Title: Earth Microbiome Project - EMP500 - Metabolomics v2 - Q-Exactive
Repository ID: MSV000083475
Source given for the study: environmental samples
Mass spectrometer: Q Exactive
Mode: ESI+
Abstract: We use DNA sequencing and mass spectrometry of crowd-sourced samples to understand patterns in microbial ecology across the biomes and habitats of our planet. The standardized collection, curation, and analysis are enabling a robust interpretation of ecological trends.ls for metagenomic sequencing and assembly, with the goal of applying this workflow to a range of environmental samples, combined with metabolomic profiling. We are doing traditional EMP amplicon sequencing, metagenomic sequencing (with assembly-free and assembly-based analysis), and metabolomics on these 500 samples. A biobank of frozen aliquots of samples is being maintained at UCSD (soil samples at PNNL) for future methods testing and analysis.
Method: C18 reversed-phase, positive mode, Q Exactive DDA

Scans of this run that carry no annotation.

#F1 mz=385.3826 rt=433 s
68.044 | 9,
81.070 | 30,
90.983 | 9,
93.070 | 12,
95.086 | 28,
105.070 | 14,
107.085 | 16,
109.101 | 14,
121.101 | 28,
133.101 | 11,
135.117 | 19,
149.132 | 17,
172.872 | 10,
175.149 | 11,
181.049 | 28,
202.227 | 9,
385.380 | 100

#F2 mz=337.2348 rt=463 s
57.930 | 23,
64.978 | 100,
139.002 | 19,
277.220 | 26,
337.235 | 64

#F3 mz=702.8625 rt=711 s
90.977 | 50,
158.964 | 59,
226.951 | 100,
294.939 | 4,
362.927 | 12

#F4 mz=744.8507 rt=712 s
53.900 | 2,
57.005 | 2,
64.978 | 58,
66.099 | 2,
90.977 | 7,
158.963 | 6,
169.831 | 4,
200.952 | 100,
289.754 | 3,
307.898 | 3,
336.926 | 21,
404.914 | 4,
501.962 | 4

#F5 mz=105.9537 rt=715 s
60.987 | 5,
64.928 | 74,
78.997 | 17,
97.008 | 100,
99.003 | 10

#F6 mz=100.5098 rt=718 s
57.935 | 17,
58.943 | 5,
59.061 | 7,
59.931 | 100,
72.937 | 20,
75.946 | 8,
89.002 | 39,
90.948 | 14,
93.956 | 9,
98.007 | 19

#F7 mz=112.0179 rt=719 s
70.942 | 100,
88.004 | 5,
88.952 | 72,
89.002 | 94,
97.010 | 2,
98.007 | 45,
106.963 | 22

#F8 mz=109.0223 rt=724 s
51.940 | 3,
67.935 | 100,
68.943 | 4,
72.937 | 4,
77.001 | 8,
85.945 | 6,
86.006 | 63,
88.952 | 2,
90.948 | 4,
95.012 | 6,
103.956 | 4

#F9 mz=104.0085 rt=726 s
60.987 | 4,
62.929 | 42,
78.997 | 13,
97.008 | 100,
99.003 | 8

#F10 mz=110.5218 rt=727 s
72.937 | 3,
77.999 | 13,
87.004 | 100,
88.004 | 15,
90.948 | 4,
96.009 | 8,
97.009 | 7,
108.958 | 3

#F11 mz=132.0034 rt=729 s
62.929 | 20,
72.937 | 100,
73.029 | 2,
88.004 | 25,
89.002 | 10,
90.903 | 11,
90.948 | 78,
97.009 | 16,
98.007 | 6,
99.003 | 17,
108.958 | 25,
113.964 | 71,
115.964 | 5,
121.966 | 15,
122.019 | 36
